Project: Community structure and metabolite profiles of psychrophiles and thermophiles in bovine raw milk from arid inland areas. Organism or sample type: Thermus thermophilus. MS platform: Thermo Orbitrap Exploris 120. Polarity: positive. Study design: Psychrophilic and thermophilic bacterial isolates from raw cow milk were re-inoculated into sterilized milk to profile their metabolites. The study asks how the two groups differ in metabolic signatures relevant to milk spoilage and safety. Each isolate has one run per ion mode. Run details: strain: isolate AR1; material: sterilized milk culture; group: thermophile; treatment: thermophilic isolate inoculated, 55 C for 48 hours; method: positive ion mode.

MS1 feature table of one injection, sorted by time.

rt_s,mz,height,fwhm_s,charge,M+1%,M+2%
352,165.9832,4.9e4,9,-,-,-
352,553.5109,4.6e4,5,-,-,-
352,284.3317,4.6e4,3,-,-,-
352,270.2797,4.6e4,10,-,-,-
352,144.9788,3.7e4,2,-,-,-
352,295.2273,3.4e5,3,1,30,-
352,312.3268,1.5e5,25,-,-,-
352,346.2361,1.3e5,2,-,-,-
352,269.2116,1.2e5,3,-,-,-
352,306.2434,1.0e5,2,-,-,-
352,383.6156,8.2e4,4,-,-,-
352,408.3532,6.3e4,16,-,-,-
352,209.0133,5.9e4,33,-,-,-
352,359.2413,5.9e4,6,-,-,-
352,441.3737,5.2e4,17,-,-,-
352,181.1226,4.7e4,8,-,-,-
352,251.2011,8.1e4,4,-,-,-
352,199.0154,5.1e4,11,-,-,-
352,331.2639,4.5e4,5,-,-,-
353,422.3119,1.6e5,2,-,-,-
353,352.3198,7.8e4,3,-,-,-
353,124.0395,4.2e4,1,-,-,-
353,412.3797,1.4e5,2,-,-,-
353,383.3039,1.2e5,2,2,52,-
353,396.3458,8.0e4,2,1,36,-
353,400.3795,7.3e4,2,-,-,-
353,685.4083,9.1e4,7,-,-,-
353,239.2011,8.0e4,4,-,-,-
353,430.3533,5.0e4,4,-,-,-
353,126.9722,5.0e4,6,-,-,-
353,890.5801,4.6e4,3,-,-,-
353,401.3457,4.4e4,5,-,-,-
353,158.9862,4.3e4,4,-,-,-
354,277.2167,9.7e4,5,-,-,-
354,700.5138,7.8e4,2,-,-,-
354,292.2274,7.2e4,4,-,-,-
354,395.1685,6.1e4,4,-,-,-
354,418.3900,5.9e4,2,-,-,-
354,323.4932,4.4e4,5,-,-,-
354,542.4274,4.3e4,2,-,-,-
354,325.0277,2.6e5,3,-,-,-
354,837.6211,9.3e4,3,1,54,-
354,221.1904,4.4e4,4,-,-,-
354,390.2131,4.0e4,3,-,-,-
354,556.4426,3.9e4,4,-,-,-
354,197.1175,3.7e4,8,-,-,-
354,327.0249,2.5e5,3,-,-,-
354,295.1909,1.1e5,3,-,-,-
354,329.0218,7.4e4,2,-,-,-
354,315.1211,7.2e4,3,-,-,-
354,113.0599,3.1e5,4,-,-,-
354,346.2231,2.4e5,4,1,22,-
354,301.1651,2.2e5,4,-,-,-
354,331.3050,4.3e4,2,-,-,-
355,252.1235,2.7e5,3,-,-,-
355,431.3252,6.4e4,5,-,-,-
355,290.2848,4.3e4,3,-,-,-
355,811.6689,3.7e4,3,-,-,-
355,477.3671,5.4e4,2,-,-,-
355,311.1838,9.3e4,3,-,-,-
355,253.1439,9.2e4,2,-,-,-
356,399.3268,1.0e5,3,-,-,-
356,417.3371,2.0e5,3,1,30,-
356,251.1646,1.3e5,3,-,-,-
356,579.3903,1.1e5,3,1,33,-
356,309.2053,6.2e4,4,-,-,-
356,741.4425,5.6e4,2,-,-,-
356,290.2096,3.5e5,3,1,15,-
356,268.2276,2.6e5,3,1,20,-
356,600.2773,8.0e4,4,-,-,-
356,355.0709,3.9e4,5,-,-,-
356,509.2802,3.8e4,2,-,-,-
357,751.6202,2.1e5,3,-,-,-
357,577.2015,1.6e5,3,-,-,-
357,572.2461,8.7e4,4,-,-,-
357,274.0804,8.4e4,2,-,-,-
357,365.2306,6.3e4,3,-,-,-
357,330.5010,4.6e4,3,-,-,-
357,198.1856,4.1e4,2,-,-,-
357,270.2433,3.9e4,2,-,-,-
357,310.2360,1.7e5,2,-,-,-
357,305.2097,5.4e4,6,-,-,-
357,248.1705,3.7e4,4,-,-,-
357,328.3217,4.0e5,3,1,22,-
357,303.1344,1.9e5,3,-,-,-
357,310.3111,6.3e4,22,-,-,-
357,172.1700,4.7e4,2,-,-,-
357,427.3579,4.2e4,3,-,-,-
357,317.2113,4.2e4,3,-,-,-
357,153.1276,3.7e4,3,-,-,-
357,389.2331,3.3e5,3,1,29,-
357,358.3324,3.3e5,3,1,20,-
357,411.2153,1.9e5,3,1,32,-
357,191.1798,1.1e5,4,-,-,-
357,688.2335,1.0e5,3,1,38,-
357,724.4410,7.4e4,1,-,-,-
357,683.2785,6.7e4,2,-,-,-
357,253.1803,5.4e4,10,-,-,-
357,340.3216,5.2e4,3,-,-,-
357,711.3092,5.0e4,2,-,-,-
357,282.2797,4.5e4,9,-,-,-
358,356.3531,2.6e5,3,1,21,-
358,112.5199,9.8e4,2,-,-,-
358,763.6050,4.3e4,3,-,-,-
358,313.2377,4.1e4,2,-,-,-
358,286.2747,3.8e4,3,-,-,-
358,209.1904,2.5e5,4,1,17,-
358,191.1434,1.1e5,3,-,-,-
358,846.4448,8.4e4,1,-,-,-
358,250.2170,6.0e4,4,-,-,-
358,297.2430,2.4e5,3,1,21,-
358,119.0858,1.3e5,3,-,-,-
358,281.1389,1.2e5,3,-,-,-
358,135.0807,8.7e4,3,-,-,-
358,328.3581,8.6e4,3,-,-,-
358,743.3109,7.9e4,3,-,-,-
358,295.1182,6.9e4,3,-,-,-
359,410.3253,9.1e4,4,-,-,-
359,319.2270,7.1e4,15,-,-,-
359,454.1718,5.2e4,3,-,-,-
359,186.1856,1.4e5,3,-,-,-
359,352.3217,7.3e4,7,-,-,-
359,284.3317,6.5e4,4,-,-,-
359,539.1651,5.5e4,4,-,-,-
359,392.3147,4.8e4,2,-,-,-
359,307.1893,4.7e4,3,-,-,-
359,553.5109,4.2e4,4,-,-,-
359,105.0336,4.0e4,3,-,-,-
359,124.0395,4.0e4,4,-,-,-
359,493.2814,3.1e5,3,1,33,-
359,515.2639,1.8e5,2,1,32,-
359,234.1624,1.5e5,2,-,-,-
359,310.1501,4.8e4,1,-,-,-
359,225.1321,4.2e4,5,-,-,-
359,192.1386,4.0e4,5,-,-,-
359,388.3429,1.7e5,3,1,27,-
359,448.3352,1.2e5,4,-,-,-
359,290.2847,8.3e4,4,-,-,-
360,300.3267,1.5e5,5,-,-,-
360,308.1531,1.2e5,3,-,-,-
360,561.4885,4.4e4,3,-,-,-
360,257.1154,1.5e5,4,-,-,-
360,398.3268,1.4e5,2,-,-,-
360,137.1076,4.4e4,10,-,-,-
360,282.3160,6.8e4,3,-,-,-
360,714.2340,5.6e4,7,-,-,-
360,292.2258,4.4e4,6,-,-,-
360,544.4082,4.3e4,3,-,-,-
360,267.1596,4.1e4,2,-,-,-
361,235.1333,2.1e5,4,-,-,-
361,344.2803,1.4e5,3,-,-,-
361,219.1747,1.4e5,3,-,-,-
361,285.2044,9.3e4,3,-,-,-
361,448.8371,7.4e4,5,-,-,-
361,155.9750,5.6e4,25,-,-,-
361,372.3107,4.9e4,2,-,-,-
361,689.1594,3.7e4,3,-,-,-
361,402.3588,2.2e5,2,1,30,-
361,426.3222,2.1e5,3,2,62,-
361,387.2148,7.9e4,2,-,-,-
361,197.1540,5.1e4,8,-,-,-
361,456.3545,4.6e4,3,-,-,-
361,707.3927,1.7e5,26,-,-,-
361,301.2168,5.5e4,4,-,-,-
361,537.5362,4.2e4,3,-,-,-
361,129.1024,4.1e4,2,-,-,-
361,289.2938,3.8e4,5,-,-,-
361,258.2796,1.2e5,7,-,-,-
361,300.2902,9.7e4,6,-,-,-
361,320.2587,8.1e4,3,-,-,-
361,352.2288,7.2e4,1,-,-,-
361,407.3328,6.9e4,8,-,-,-
361,307.2255,4.8e4,4,-,-,-
361,342.3737,4.3e4,5,-,-,-
361,248.1704,3.8e4,3,-,-,-
362,327.2285,9.2e4,4,-,-,-
362,417.2410,4.3e4,2,-,-,-
362,359.2201,6.9e4,4,-,-,-
362,109.1014,4.9e4,9,-,-,-
362,395.1692,4.6e4,1,-,-,-
362,406.3297,2.3e5,38,-,-,-
362,129.1276,1.8e5,3,-,-,-
362,140.0684,1.6e5,17,-,-,-
362,358.3691,9.7e4,5,-,-,-
362,835.6674,5.6e4,10,-,-,-
362,314.3424,4.6e4,7,-,-,-
362,355.2101,4.2e4,2,-,-,-
362,201.9728,4.1e4,3,-,-,-
362,143.0817,4.1e4,4,-,-,-
362,539.2109,4.1e4,2,-,-,-
363,268.3005,7.9e4,4,-,-,-
363,342.3373,5.1e4,3,-,-,-
363,145.9858,4.4e4,12,-,-,-
363,496.3857,4.0e4,3,-,-,-
363,354.3011,3.0e5,3,2,32,-
363,244.2276,2.4e5,2,-,-,-
363,526.2936,4.4e4,3,-,-,-
363,314.0731,1.4e5,3,-,-,-
363,265.1802,5.5e4,3,-,-,-
363,774.6009,4.4e4,5,-,-,-
363,337.2365,7.4e4,8,-,-,-
363,298.3475,4.7e4,2,-,-,-
363,540.4482,4.1e4,6,-,-,-
364,324.2516,1.0e5,6,-,-,-
364,360.3482,8.7e4,2,-,-,-
364,791.6351,4.6e4,2,-,-,-
364,817.7056,3.8e4,6,-,-,-
364,265.2168,5.2e4,4,-,-,-
364,305.2100,4.7e4,4,-,-,-
364,203.1435,4.5e4,2,-,-,-
364,478.2940,7.7e4,6,-,-,-
364,706.5383,4.7e4,1,-,-,-
364,763.6040,4.0e4,8,-,-,-
365,315.1211,1.3e5,3,-,-,-
365,502.2943,1.2e5,5,-,-,-
365,418.2446,8.9e4,6,-,-,-
365,689.2003,4.8e4,9,-,-,-
365,473.3194,4.8e4,4,-,-,-
365,271.2274,4.7e4,17,-,-,-
365,917.2486,4.4e4,2,-,-,-
365,304.2853,3.9e4,7,-,-,-
365,137.9878,3.8e4,3,-,-,-
365,342.3739,6.8e4,5,-,-,-
365,245.0481,4.9e4,1,-,-,-
365,424.2038,4.6e4,3,-,-,-
365,227.2011,1.9e5,3,-,-,-
365,249.1832,1.6e5,3,-,-,-
365,330.3010,1.4e5,4,-,-,-
365,315.1960,8.2e4,4,-,-,-
365,267.1959,4.8e4,4,-,-,-
365,104.1072,4.7e4,7,-,-,-
366,478.3225,1.1e5,2,-,-,-
366,218.1544,8.1e4,3,-,-,-
366,702.2492,7.9e4,3,-,-,-
366,333.2056,7.7e4,8,-,-,-
366,306.2434,6.5e4,3,-,-,-
366,356.3897,6.2e4,3,-,-,-
366,789.6752,5.7e4,4,-,-,-
366,482.4060,5.2e4,10,-,-,-
366,815.6393,5.0e4,8,-,-,-
366,446.2758,4.9e4,4,-,-,-
366,280.0972,4.7e4,7,-,-,-
366,772.5860,4.6e4,13,-,-,-
366,372.3481,4.2e4,2,-,-,-
366,589.5193,4.0e4,6,-,-,-
366,170.0968,2.5e5,3,-,-,-
366,423.2000,1.6e5,5,-,-,-
366,341.1950,8.7e4,3,-,-,-
366,438.3199,7.4e4,3,-,-,-
366,829.3478,5.9e4,2,-,-,-
366,803.6920,4.6e4,2,-,-,-
366,429.3737,4.6e4,8,-,-,-
366,149.0600,2.1e5,3,-,-,-
366,298.3111,1.1e5,10,-,-,-
366,449.3722,9.0e4,2,-,-,-
366,121.0286,7.6e4,2,-,-,-
366,123.0807,7.5e4,3,-,-,-
366,649.4813,5.0e4,15,-,-,-
366,662.5035,4.6e4,3,-,-,-
366,269.1753,4.5e4,2,-,-,-
366,561.4891,3.8e4,2,-,-,-
366,283.2637,7.5e4,29,-,-,-
366,700.6460,6.7e4,6,-,-,-
366,801.6205,5.4e4,14,-,-,-
366,413.2308,5.4e4,2,-,-,-
366,869.5593,5.0e4,2,-,-,-
366,448.1004,4.6e4,2,-,-,-
366,263.2374,4.3e4,10,-,-,-
367,442.4262,2.8e5,2,1,35,-
367,337.1056,1.4e5,2,-,-,-
367,547.8405,8.5e4,23,-,-,-
367,144.0658,5.1e4,15,-,-,-
367,706.5372,4.6e4,2,-,-,-
367,856.5045,4.3e4,12,-,-,-
367,446.4212,2.2e5,2,1,31,-
367,112.0209,1.6e5,8,-,-,-
367,318.0989,1.1e5,2,-,-,-
367,811.6701,4.7e4,9,-,-,-
367,701.5106,4.4e4,1,-,-,-
367,329.0061,5.7e4,2,-,-,-
367,416.3378,5.6e4,2,-,-,-
367,602.5237,5.2e4,14,-,-,-
367,468.3902,4.9e4,1,-,-,-
367,192.1387,4.7e4,2,-,-,-
368,504.3247,7.4e4,28,-,-,-
368,377.2686,6.5e4,4,-,-,-
368,316.2250,5.3e4,1,-,-,-
368,289.2938,4.7e4,2,-,-,-
368,277.2167,1.2e5,6,-,-,-
368,325.2169,6.2e4,2,-,-,-
368,294.2432,5.0e4,1,-,-,-
368,324.2515,2.7e5,2,1,24,-
368,111.1170,1.5e5,3,-,-,-
368,331.1807,1.0e5,2,-,-,-
368,277.1802,9.1e4,4,-,-,-
368,423.3608,6.4e4,4,-,-,-
368,257.1001,6.1e4,6,-,-,-
368,694.5299,5.2e4,14,-,-,-
368,384.3708,5.1e4,3,-,-,-
368,155.9751,4.7e4,2,-,-,-
368,235.1333,3.8e4,3,-,-,-
369,312.3631,2.1e5,3,1,23,-
369,199.1696,1.5e5,3,-,-,-
369,487.2985,1.1e5,17,1,36,-
369,445.3411,9.2e4,3,-,-,-
369,750.6268,7.0e4,3,-,-,-
369,311.2222,6.8e4,11,-,-,-
369,201.1642,5.4e4,4,-,-,-
369,310.1139,5.3e4,2,-,-,-
369,137.1076,4.3e4,4,-,-,-
369,162.9677,4.1e4,2,-,-,-
369,417.2412,4.1e4,7,-,-,-
369,504.2813,1.0e5,4,-,-,-
369,283.2274,8.5e4,2,-,-,-
369,323.2205,7.4e4,5,-,-,-
369,223.1696,7.4e4,4,-,-,-
369,433.2569,1.8e5,3,-,-,-
369,509.2363,1.5e5,3,-,-,-
369,307.1889,1.1e5,4,-,-,-
369,237.1854,7.1e4,14,-,-,-
369,659.4690,6.6e4,11,-,-,-
369,313.2379,5.1e4,11,-,-,-
369,393.2635,5.1e4,4,-,-,-
369,427.2331,4.9e4,3,-,-,-
369,207.1746,3.8e4,2,-,-,-
370,732.5587,1.5e5,29,-,-,-
370,299.2587,1.1e5,14,-,-,-
370,708.3969,9.4e4,23,-,-,-
370,532.3133,6.4e4,3,-,-,-
370,401.3454,6.3e4,8,-,-,-
370,315.1957,5.5e4,2,-,-,-
370,317.2111,4.7e4,3,-,-,-
370,860.4695,1.8e5,2,1,44,-
370,320.2569,7.9e4,2,-,-,-
370,533.3599,7.1e4,10,-,-,-
370,281.2480,6.8e4,15,-,-,-
370,741.5518,6.3e4,8,-,-,-
370,367.2472,5.7e4,7,-,-,-
370,817.6523,5.6e4,17,-,-,-
370,304.3005,5.4e4,3,-,-,-
370,303.3052,5.3e4,2,-,-,-
370,817.7073,5.0e4,2,-,-,-
370,390.3737,4.9e4,1,-,-,-
370,129.1024,4.5e4,8,-,-,-
370,684.2426,3.9e4,3,-,-,-
370,564.6449,3.8e4,2,-,-,-
370,838.4877,1.2e5,2,1,54,-
370,224.9891,1.0e5,9,-,-,-
370,224.0634,8.4e4,3,-,-,-
370,771.5148,7.5e4,8,-,-,-
370,362.2677,6.0e4,1,-,-,-
370,417.3370,5.6e4,3,-,-,-
370,129.0661,5.3e4,19,-,-,-
370,126.0552,5.2e4,24,-,-,-
370,761.2209,4.7e4,3,-,-,-
370,600.4704,3.9e4,3,-,-,-
370,299.0624,9.1e4,3,-,-,-
370,189.0808,4.9e4,6,-,-,-
371,350.3424,2.5e5,3,1,25,-
371,368.3532,2.0e5,3,-,-,-
371,337.2364,1.2e5,3,-,-,-
371,225.0609,8.3e4,2,-,-,-
371,956.6275,5.6e4,5,-,-,-
371,482.4060,5.5e4,1,-,-,-
371,727.4664,5.4e4,6,-,-,-
371,390.2989,4.6e4,2,-,-,-
371,326.3787,2.7e5,3,1,31,-
371,338.3077,8.3e4,6,-,-,-
371,301.0760,7.7e4,22,-,-,-
371,682.6356,5.0e4,4,-,-,-
371,448.1004,4.4e4,3,-,-,-
371,356.2800,9.6e4,3,-,-,-
371,529.4626,7.8e4,18,-,-,-
371,156.9909,5.7e4,3,-,-,-
371,540.4483,5.6e4,3,-,-,-
371,791.6339,4.5e4,2,-,-,-
372,478.2944,5.1e4,2,-,-,-
372,537.5363,5.0e4,5,-,-,-
372,143.0818,4.6e4,2,-,-,-
372,318.2412,7.5e4,7,-,-,-
372,186.1856,6.2e4,3,-,-,-
372,537.6175,5.9e4,2,-,-,-
372,226.9520,5.8e4,7,-,-,-
372,242.1003,5.4e4,1,-,-,-
372,313.2382,4.6e4,2,-,-,-
372,398.3412,3.3e5,36,-,-,-
372,383.3679,1.8e5,18,-,-,-
372,414.3951,1.4e5,3,-,-,-
372,116.0708,1.2e5,8,-,-,-
372,694.5297,6.2e4,3,-,-,-
372,378.3239,5.1e4,4,-,-,-
372,268.2643,5.0e4,3,-,-,-
372,305.2098,5.0e4,4,-,-,-
372,708.4710,5.0e4,2,-,-,-
372,298.3474,1.8e5,3,-,-,-
372,123.0919,6.5e4,28,-,-,-
372,406.2677,6.2e4,8,-,-,-
372,224.0842,5.3e4,2,-,-,-
372,270.2434,5.1e4,6,-,-,-
372,205.1591,5.0e4,1,-,-,-
